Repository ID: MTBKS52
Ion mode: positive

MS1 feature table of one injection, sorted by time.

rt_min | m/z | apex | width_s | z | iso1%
15.48 | 632.607 | 4.9e1 | 6 | - | -
15.48 | 567.565 | 4.6e1 | 17 | - | -
15.48 | 408.312 | 4.2e1 | 5 | - | -
15.48 | 494.463 | 3.8e1 | 5 | - | -
15.48 | 561.524 | 3.1e1 | 4 | - | -
15.48 | 555.578 | 2.8e1 | 6 | - | -
15.48 | 369.293 | 2.0e1 | 4 | - | -
15.48 | 519.471 | 1.7e1 | 3 | - | -
15.49 | 512.518 | 6.2e1 | 20 | - | -
15.49 | 142.989 | 4.9e1 | 8 | - | -
15.49 | 650.653 | 4.5e1 | 10 | - | -
15.49 | 676.665 | 3.7e1 | 3 | - | -
15.49 | 614.560 | 3.6e1 | 4 | - | -
15.49 | 558.506 | 3.6e1 | 16 | - | -
15.49 | 245.878 | 3.0e1 | 4 | - | -
15.49 | 447.253 | 2.6e1 | 4 | - | -
15.49 | 521.481 | 2.4e1 | 3 | - | -
15.49 | 113.515 | 2.0e1 | 5 | - | -
15.49 | 246.865 | 2.0e1 | 4 | - | -
15.49 | 472.486 | 1.7e1 | 6 | - | -
15.49 | 156.987 | 1.6e1 | 4 | - | -
15.49 | 167.986 | 1.5e1 | 4 | - | -
15.50 | 546.507 | 6.4e1 | 7 | 1 | 43
15.50 | 518.476 | 3.5e1 | 3 | - | -
15.50 | 631.602 | 2.8e1 | 6 | - | -
15.50 | 533.492 | 2.8e1 | 5 | - | -
15.50 | 663.660 | 2.6e1 | 12 | - | -
15.50 | 494.804 | 2.5e1 | 9 | - | -
15.51 | 530.474 | 2.6e1 | 6 | - | -
15.51 | 471.339 | 2.4e1 | 9 | - | -
15.51 | 714.672 | 2.3e1 | 5 | - | -
15.51 | 643.592 | 2.1e1 | 6 | - | -
15.51 | 673.640 | 1.9e1 | 3 | - | -
15.51 | 101.968 | 1.6e1 | 7 | - | -
15.51 | 136.026 | 1.4e1 | 5 | - | -
15.52 | 539.533 | 5.1e1 | 11 | - | -
15.52 | 484.493 | 4.4e1 | 5 | - | -
15.52 | 101.509 | 3.6e1 | 5 | - | -
15.52 | 589.543 | 3.3e1 | 6 | - | -
15.52 | 140.958 | 3.0e1 | 8 | - | -
15.52 | 615.561 | 2.1e1 | 9 | - | -
15.52 | 458.476 | 1.7e1 | 7 | - | -
15.53 | 634.623 | 5.9e1 | 5 | 1 | 57
15.53 | 648.646 | 4.8e1 | 9 | - | -
15.53 | 478.446 | 2.7e1 | 5 | - | -
15.53 | 601.560 | 2.5e1 | 11 | - | -
15.53 | 114.018 | 2.4e1 | 8 | - | -
15.53 | 508.270 | 1.8e1 | 3 | - | -
15.53 | 159.973 | 1.4e1 | 6 | - | -
15.53 | 586.524 | 4.3e1 | 4 | - | -
15.53 | 535.503 | 4.2e1 | 4 | - | -
15.53 | 609.607 | 3.6e1 | 8 | - | -
15.53 | 495.471 | 3.3e1 | 4 | - | -
15.53 | 597.616 | 2.7e1 | 7 | - | -
15.53 | 109.021 | 1.4e1 | 2 | - | -
15.53 | 354.935 | 1.1e1 | 5 | - | -
15.54 | 602.559 | 6.5e1 | 5 | 1 | 57
15.54 | 646.625 | 5.3e1 | 13 | 1 | 64
15.54 | 146.984 | 4.1e1 | 4 | - | -
15.54 | 518.468 | 3.6e1 | 4 | - | -
15.54 | 575.542 | 3.4e1 | 9 | - | -
15.54 | 497.487 | 2.7e1 | 4 | - | -
15.54 | 675.676 | 2.5e1 | 4 | - | -
15.54 | 537.192 | 1.9e1 | 6 | - | -
15.54 | 125.971 | 1.7e1 | 4 | - | -
15.54 | 111.978 | 1.6e1 | 6 | - | -
15.55 | 547.490 | 2.4e1 | 5 | - | -
15.55 | 670.629 | 2.3e1 | 5 | - | -
15.55 | 178.994 | 2.1e1 | 5 | - | -
15.55 | 465.258 | 1.9e1 | 5 | - | -
15.55 | 109.520 | 1.2e1 | 8 | - | -
15.56 | 498.498 | 5.8e1 | 22 | - | -
15.56 | 662.653 | 4.6e1 | 12 | - | -
15.56 | 544.490 | 3.3e1 | 6 | - | -
15.56 | 684.632 | 1.9e1 | 4 | - | -
15.56 | 158.958 | 1.9e1 | 5 | - | -
15.56 | 456.453 | 1.7e1 | 4 | - | -
15.56 | 481.462 | 1.5e1 | 6 | - | -
15.56 | 159.968 | 1.3e1 | 6 | - | -
15.57 | 593.586 | 4.6e1 | 4 | - | -
15.57 | 482.469 | 4.4e1 | 3 | - | -
15.57 | 492.455 | 3.8e1 | 8 | - | -
15.57 | 561.523 | 3.6e1 | 9 | - | -
15.57 | 651.658 | 2.4e1 | 3 | - | -
15.57 | 454.432 | 2.3e1 | 5 | - | -
15.57 | 478.436 | 2.1e1 | 6 | - | -
15.57 | 185.990 | 1.5e1 | 3 | - | -
15.58 | 596.610 | 6.0e1 | 5 | - | -
15.58 | 532.477 | 4.7e1 | 12 | - | -
15.58 | 674.652 | 3.7e1 | 6 | - | -
15.58 | 623.631 | 3.7e1 | 14 | - | -
15.58 | 581.575 | 3.7e1 | 4 | - | -
15.58 | 652.672 | 3.5e1 | 8 | - | -
15.58 | 302.898 | 1.5e1 | 5 | - | -
15.58 | 145.954 | 5.6e1 | 6 | - | -
15.58 | 636.648 | 5.3e1 | 5 | - | -
15.58 | 637.639 | 3.9e1 | 8 | - | -
15.58 | 570.594 | 3.9e1 | 8 | - | -
15.58 | 163.995 | 3.6e1 | 4 | - | -
15.58 | 533.481 | 2.8e1 | 5 | - | -
15.58 | 689.672 | 2.6e1 | 11 | - | -
15.58 | 659.629 | 2.6e1 | 6 | - | -
15.59 | 520.488 | 5.9e1 | 4 | - | -
15.59 | 241.887 | 4.3e1 | 3 | - | -
15.59 | 112.968 | 1.4e1 | 9 | - | -
15.60 | 484.487 | 5.1e1 | 5 | - | -
15.60 | 558.496 | 3.8e1 | 4 | - | -
15.60 | 688.659 | 3.2e1 | 10 | - | -
15.60 | 287.888 | 2.3e1 | 7 | - | -
15.60 | 617.427 | 1.8e1 | 6 | - | -
15.60 | 600.424 | 1.7e1 | 3 | - | -
15.60 | 506.263 | 1.6e1 | 3 | - | -
15.60 | 154.962 | 1.3e1 | 4 | - | -
15.61 | 586.541 | 5.4e1 | 6 | 1 | 42
15.61 | 339.345 | 5.3e1 | 5 | - | -
15.61 | 575.535 | 3.7e1 | 10 | - | -
15.61 | 513.512 | 2.6e1 | 6 | - | -
15.61 | 226.954 | 1.9e1 | 9 | - | -
15.61 | 306.888 | 1.4e1 | 4 | - | -
15.61 | 442.433 | 1.3e1 | 4 | - | -
15.62 | 563.539 | 4.9e1 | 21 | - | -
15.62 | 482.462 | 4.3e1 | 4 | - | -
15.62 | 468.458 | 3.3e1 | 6 | - | -
15.62 | 615.549 | 2.1e1 | 3 | - | -
15.62 | 258.881 | 1.4e1 | 6 | - | -
15.62 | 585.505 | 1.2e1 | 4 | - | -
15.63 | 616.574 | 5.7e1 | 6 | - | -
15.63 | 505.252 | 4.8e1 | 12 | - | -
15.63 | 506.474 | 4.6e1 | 3 | - | -
15.63 | 525.517 | 4.2e1 | 9 | - | -
15.63 | 581.593 | 4.0e1 | 4 | - | -
15.63 | 621.618 | 3.7e1 | 10 | - | -
15.63 | 165.988 | 3.3e1 | 4 | - | -
15.63 | 690.683 | 3.1e1 | 4 | - | -
15.63 | 597.600 | 2.8e1 | 3 | - | -
15.63 | 527.531 | 2.6e1 | 13 | - | -
15.63 | 661.653 | 2.1e1 | 5 | - | -
15.64 | 546.501 | 6.5e1 | 5 | 1 | 44
15.64 | 520.480 | 5.8e1 | 4 | - | -
15.64 | 567.562 | 5.5e1 | 11 | - | -
15.64 | 512.520 | 5.4e1 | 4 | - | -
15.64 | 507.273 | 5.2e1 | 8 | - | -
15.64 | 142.991 | 4.5e1 | 4 | - | -
15.64 | 544.481 | 3.0e1 | 6 | - | -
15.64 | 470.469 | 2.8e1 | 8 | - | -
15.64 | 313.270 | 2.6e1 | 4 | - | -
15.64 | 140.958 | 2.3e1 | 3 | - | -
15.64 | 490.436 | 2.0e1 | 5 | - | -
15.64 | 677.657 | 1.9e1 | 5 | - | -
15.64 | 447.251 | 1.5e1 | 4 | - | -
15.64 | 256.893 | 1.2e1 | 4 | - | -
15.64 | 610.624 | 4.7e1 | 6 | - | -
15.64 | 644.619 | 4.7e1 | 5 | - | -
15.64 | 110.520 | 3.3e1 | 23 | - | -
15.64 | 304.901 | 1.5e1 | 4 | - | -
15.65 | 103.957 | 2.7e1 | 26 | - | -
15.65 | 499.504 | 2.6e1 | 7 | - | -
15.66 | 628.578 | 5.4e1 | 18 | - | -
15.66 | 600.553 | 5.3e1 | 5 | - | -
15.66 | 591.560 | 4.2e1 | 8 | - | -
15.66 | 603.561 | 3.6e1 | 7 | - | -
15.66 | 558.505 | 3.5e1 | 8 | - | -
15.66 | 691.687 | 1.7e1 | 4 | - | -
15.67 | 520.489 | 5.5e1 | 11 | 1 | 43
15.67 | 605.580 | 4.9e1 | 3 | - | -
15.67 | 633.611 | 3.5e1 | 6 | - | -
15.67 | 468.450 | 2.9e1 | 3 | - | -
15.67 | 597.622 | 2.6e1 | 6 | - | -
15.67 | 383.281 | 2.0e1 | 4 | - | -
15.67 | 100.958 | 2.0e1 | 9 | - | -
15.67 | 471.346 | 1.7e1 | 4 | - | -
15.67 | 167.988 | 1.2e1 | 5 | - | -
15.68 | 569.589 | 4.2e1 | 6 | - | -
15.68 | 619.597 | 3.7e1 | 18 | - | -
15.68 | 535.505 | 3.2e1 | 9 | - | -
15.68 | 163.987 | 3.0e1 | 5 | - | -
15.68 | 101.010 | 3.0e1 | 7 | - | -
15.68 | 665.659 | 2.7e1 | 4 | - | -
15.68 | 530.462 | 2.2e1 | 5 | - | -
15.68 | 698.659 | 2.0e1 | 3 | - | -
15.69 | 145.959 | 5.6e1 | 12 | - | -
15.69 | 638.644 | 5.2e1 | 7 | - | -
15.69 | 607.598 | 4.7e1 | 18 | - | -
15.69 | 676.671 | 4.4e1 | 4 | - | -
15.69 | 505.257 | 4.1e1 | 3 | - | -
15.69 | 513.521 | 2.5e1 | 7 | - | -
15.69 | 458.471 | 2.1e1 | 3 | - | -
15.69 | 703.682 | 2.0e1 | 4 | - | -
15.69 | 487.381 | 1.6e1 | 5 | - | -
15.69 | 117.962 | 1.5e1 | 10 | - | -
15.69 | 485.485 | 1.5e1 | 5 | - | -
15.69 | 306.895 | 1.5e1 | 5 | - | -
15.69 | 565.553 | 5.6e1 | 6 | - | -
15.69 | 644.605 | 4.9e1 | 3 | - | -
15.69 | 595.606 | 4.5e1 | 13 | - | -
15.69 | 494.466 | 4.4e1 | 9 | - | -
15.69 | 617.595 | 3.6e1 | 5 | - | -
15.69 | 539.194 | 1.5e1 | 6 | - | -
15.70 | 512.511 | 5.5e1 | 5 | - | -
15.70 | 482.471 | 5.0e1 | 13 | - | -
15.70 | 165.992 | 3.2e1 | 5 | - | -
15.70 | 561.509 | 3.1e1 | 5 | - | -
15.70 | 492.445 | 2.8e1 | 4 | - | -
15.70 | 684.631 | 2.7e1 | 6 | - | -
15.70 | 140.960 | 2.7e1 | 6 | - | -
15.70 | 694.697 | 2.1e1 | 6 | - | -
15.70 | 178.993 | 1.7e1 | 4 | - | -
15.70 | 109.022 | 1.3e1 | 13 | - | -
15.71 | 101.965 | 1.6e1 | 5 | - | -
15.71 | 718.723 | 1.5e1 | 4 | - | -
15.71 | 472.478 | 1.3e1 | 7 | - | -
15.72 | 622.631 | 6.5e1 | 4 | - | -
15.72 | 496.488 | 5.9e1 | 9 | - | -
15.72 | 537.519 | 4.6e1 | 21 | - | -
15.72 | 650.664 | 4.5e1 | 8 | - | -
15.72 | 589.542 | 3.9e1 | 7 | - | -
15.72 | 626.566 | 3.3e1 | 9 | - | -
15.72 | 640.591 | 3.2e1 | 5 | - | -
15.72 | 542.565 | 3.2e1 | 6 | - | -
15.72 | 716.681 | 2.3e1 | 5 | - | -
15.73 | 553.555 | 5.8e1 | 8 | - | -
15.73 | 506.473 | 4.7e1 | 6 | - | -
15.73 | 609.610 | 4.5e1 | 5 | - | -
15.73 | 480.449 | 4.2e1 | 7 | - | -
15.73 | 453.782 | 3.4e1 | 5 | - | -
15.73 | 529.364 | 3.0e1 | 6 | - | -
15.73 | 587.541 | 2.5e1 | 5 | - | -
15.73 | 483.476 | 1.9e1 | 8 | - | -
15.73 | 486.495 | 1.9e1 | 8 | - | -
15.73 | 450.388 | 1.6e1 | 4 | - | -
15.73 | 393.300 | 1.5e1 | 6 | - | -
15.73 | 685.649 | 1.5e1 | 6 | - | -
15.74 | 662.645 | 4.5e1 | 5 | - | -
15.74 | 559.501 | 2.7e1 | 4 | - | -
15.74 | 464.411 | 1.5e1 | 4 | - | -
15.75 | 498.504 | 5.7e1 | 17 | - | -
15.75 | 600.542 | 4.9e1 | 7 | - | -
15.75 | 518.466 | 4.1e1 | 8 | - | -
15.75 | 528.542 | 3.5e1 | 13 | - | -
15.75 | 413.268 | 3.2e1 | 6 | - | -
15.75 | 523.504 | 2.9e1 | 3 | - | -
15.75 | 243.881 | 2.8e1 | 4 | - | -
15.75 | 516.449 | 2.0e1 | 4 | - | -
15.75 | 577.551 | 5.1e1 | 10 | - | -
15.75 | 656.612 | 3.9e1 | 15 | - | -
15.75 | 484.489 | 3.8e1 | 14 | - | -
15.75 | 165.990 | 3.3e1 | 21 | - | -
15.75 | 339.347 | 3.3e1 | 4 | - | -
15.75 | 678.683 | 3.3e1 | 3 | - | -
15.75 | 700.666 | 2.7e1 | 6 | - | -
15.75 | 643.598 | 2.2e1 | 5 | - | -
15.75 | 302.895 | 1.4e1 | 11 | - | -
15.76 | 579.560 | 5.8e1 | 6 | - | -
15.76 | 650.653 | 5.1e1 | 9 | - | -
15.76 | 617.581 | 3.7e1 | 4 | - | -
15.76 | 572.510 | 3.5e1 | 6 | 1 | 60
15.76 | 677.682 | 2.0e1 | 4 | - | -
15.76 | 287.881 | 1.4e1 | 4 | - | -
15.76 | 458.464 | 1.3e1 | 3 | - | -
15.77 | 596.610 | 6.4e1 | 4 | 1 | 52
15.77 | 581.584 | 5.6e1 | 6 | - | -
15.77 | 565.555 | 5.4e1 | 12 | - | -
15.77 | 658.623 | 4.0e1 | 4 | - | -
15.77 | 163.990 | 3.4e1 | 3 | - | -
15.77 | 543.559 | 1.6e1 | 4 | - | -
15.77 | 710.659 | 1.5e1 | 4 | - | -
15.77 | 508.258 | 1.3e1 | 4 | - | -
15.78 | 684.642 | 2.3e1 | 5 | - | -
15.78 | 485.340 | 2.2e1 | 4 | - | -
15.78 | 284.915 | 1.7e1 | 9 | - | -
15.78 | 399.309 | 1.6e1 | 5 | - | -
15.78 | 147.938 | 1.4e1 | 7 | - | -
15.78 | 114.016 | 1.3e1 | 10 | - | -
15.79 | 610.617 | 6.6e1 | 8 | - | -
15.79 | 619.609 | 4.3e1 | 10 | - | -
15.79 | 656.600 | 3.1e1 | 9 | - | -
15.79 | 352.197 | 2.2e1 | 4 | - | -
15.80 | 605.588 | 4.3e1 | 8 | - | -
15.80 | 549.519 | 4.1e1 | 37 | - | -
15.80 | 544.483 | 2.4e1 | 6 | - | -
15.80 | 529.381 | 2.3e1 | 7 | - | -
15.80 | 450.414 | 2.0e1 | 2 | - | -
15.80 | 517.458 | 1.3e1 | 6 | - | -
15.80 | 636.644 | 6.5e1 | 9 | 1 | 50
15.80 | 630.594 | 6.5e1 | 38 | - | -
15.80 | 546.497 | 6.1e1 | 9 | - | -
15.80 | 609.622 | 4.6e1 | 4 | - | -
15.80 | 395.219 | 4.3e1 | 2 | 1 | 33
15.80 | 623.644 | 4.1e1 | 3 | - | -
15.80 | 397.206 | 2.9e1 | 5 | - | -
15.80 | 486.495 | 2.3e1 | 4 | - | -
15.81 | 115.963 | 3.0e1 | 3 | - | -
15.81 | 611.637 | 2.6e1 | 11 | - | -
15.81 | 689.666 | 2.3e1 | 4 | - | -
15.81 | 101.011 | 2.1e1 | 5 | - | -
15.81 | 701.665 | 1.4e1 | 5 | - | -
15.82 | 575.541 | 4.0e1 | 9 | - | -
15.82 | 674.650 | 3.9e1 | 11 | - | -
15.82 | 633.610 | 3.8e1 | 3 | - | -
15.82 | 651.663 | 2.8e1 | 13 | - | -
15.82 | 659.628 | 2.4e1 | 5 | - | -
15.82 | 675.665 | 2.4e1 | 10 | - | -
15.82 | 691.679 | 1.9e1 | 4 | - | -
15.82 | 716.698 | 1.9e1 | 10 | - | -
15.82 | 112.968 | 1.5e1 | 4 | - | -
15.83 | 567.565 | 5.9e1 | 19 | - | -
15.83 | 145.956 | 5.1e1 | 18 | - | -
15.83 | 142.992 | 3.6e1 | 13 | - | -
15.83 | 492.455 | 2.8e1 | 6 | - | -
15.83 | 712.658 | 1.6e1 | 4 | - | -
15.84 | 560.511 | 6.6e1 | 7 | 1 | 47
15.84 | 102.090 | 2.2e1 | 8 | - | -
15.84 | 730.721 | 1.1e1 | 3 | - | -
15.85 | 602.559 | 6.6e1 | 4 | - | -
15.85 | 621.610 | 5.3e1 | 8 | - | -
15.85 | 355.284 | 1.3e1 | 4 | - | -
15.85 | 535.499 | 3.8e1 | 17 | - | -
15.85 | 241.888 | 3.4e1 | 4 | - | -
15.85 | 556.574 | 3.3e1 | 8 | - | -
15.85 | 672.629 | 3.2e1 | 6 | - | -
15.85 | 692.700 | 2.8e1 | 9 | - | -
15.85 | 706.716 | 2.6e1 | 4 | - | -
15.85 | 705.707 | 1.5e1 | 5 | - | -
15.86 | 607.593 | 5.6e1 | 20 | - | -
15.86 | 537.525 | 4.1e1 | 4 | - | -
15.86 | 688.667 | 3.4e1 | 11 | - | -
15.86 | 514.523 | 3.3e1 | 11 | - | -
15.86 | 615.569 | 3.1e1 | 9 | - | -
15.86 | 521.491 | 2.4e1 | 4 | - | -
15.86 | 682.632 | 2.0e1 | 5 | - | -
15.86 | 585.614 | 1.2e1 | 4 | - | -
15.87 | 539.535 | 4.8e1 | 6 | - | -
15.87 | 505.253 | 2.8e1 | 3 | - | -
15.87 | 643.596 | 2.5e1 | 4 | - | -
15.87 | 464.418 | 1.6e1 | 8 | - | -
15.87 | 699.650 | 1.4e1 | 6 | - | -
15.88 | 664.663 | 5.3e1 | 21 | - | -
15.88 | 617.574 | 3.6e1 | 6 | - | -
15.88 | 497.478 | 2.4e1 | 4 | - | -
15.88 | 114.012 | 1.4e1 | 5 | - | -
15.89 | 551.537 | 5.6e1 | 36 | - | -
15.89 | 660.647 | 5.5e1 | 4 | - | -
15.89 | 569.586 | 4.3e1 | 5 | - | -
15.89 | 485.352 | 3.7e1 | 9 | - | -
15.89 | 637.630 | 3.4e1 | 3 | - | -
15.89 | 523.513 | 3.3e1 | 5 | - | -
15.89 | 101.506 | 2.0e1 | 3 | - | -
15.89 | 653.688 | 2.0e1 | 6 | - | -
15.89 | 456.455 | 1.6e1 | 8 | - | -
15.89 | 458.464 | 1.2e1 | 3 | - | -
15.90 | 581.578 | 6.4e1 | 26 | - | -
15.90 | 579.569 | 6.3e1 | 22 | - | -
15.90 | 586.533 | 5.1e1 | 19 | - | -
15.90 | 647.628 | 3.4e1 | 12 | - | -
15.90 | 527.535 | 2.1e1 | 3 | - | -
15.90 | 440.425 | 1.1e1 | 7 | - | -
15.91 | 555.564 | 5.4e1 | 23 | - | -
15.91 | 624.642 | 5.0e1 | 6 | - | -
15.91 | 658.630 | 4.6e1 | 13 | 1 | 50
15.91 | 674.651 | 4.1e1 | 5 | - | -
15.91 | 583.591 | 3.3e1 | 4 | - | -
15.91 | 466.423 | 3.1e1 | 5 | - | -
15.91 | 521.496 | 2.4e1 | 4 | - | -
15.91 | 689.676 | 1.9e1 | 6 | - | -
15.91 | 724.679 | 1.8e1 | 7 | - | -
15.91 | 626.670 | 1.7e1 | 6 | - | -
15.91 | 496.481 | 5.4e1 | 6 | - | -
15.91 | 645.617 | 3.7e1 | 8 | - | -
15.91 | 163.989 | 3.0e1 | 14 | - | -
15.91 | 684.638 | 2.7e1 | 4 | - | -
15.91 | 679.695 | 2.0e1 | 4 | - | -
15.91 | 109.517 | 1.2e1 | 4 | - | -
15.92 | 338.340 | 6.0e1 | 4 | - | -
15.92 | 609.602 | 4.4e1 | 6 | - | -
15.92 | 649.641 | 4.3e1 | 6 | - | -
15.92 | 587.543 | 2.6e1 | 7 | - | -
15.92 | 669.622 | 1.7e1 | 5 | - | -
15.92 | 170.095 | 1.2e1 | 5 | - | -
15.93 | 512.515 | 6.6e1 | 29 | - | -
15.93 | 650.642 | 6.2e1 | 6 | - | -
15.93 | 565.549 | 5.9e1 | 21 | - | -
15.93 | 520.491 | 5.6e1 | 6 | - | -
15.93 | 577.558 | 5.3e1 | 9 | - | -
15.93 | 441.321 | 4.4e1 | 5 | - | -
15.93 | 506.469 | 4.4e1 | 7 | - | -
15.93 | 507.275 | 3.7e1 | 6 | - | -
15.93 | 666.673 | 3.5e1 | 4 | - | -
15.93 | 528.552 | 3.3e1 | 7 | - | -
15.93 | 692.692 | 3.1e1 | 5 | - | -
15.93 | 561.509 | 2.9e1 | 6 | - | -
15.93 | 384.347 | 2.5e1 | 9 | - | -
15.93 | 101.509 | 2.2e1 | 4 | - | -
15.93 | 626.559 | 2.0e1 | 5 | - | -
15.93 | 421.344 | 1.6e1 | 6 | - | -
15.93 | 154.999 | 1.1e1 | 4 | - | -
15.93 | 742.699 | 1.1e1 | 5 | - | -
15.94 | 610.626 | 6.0e1 | 9 | - | -
15.94 | 553.548 | 5.7e1 | 12 | - | -
15.94 | 628.576 | 4.9e1 | 6 | - | -
15.94 | 623.625 | 4.6e1 | 10 | - | -
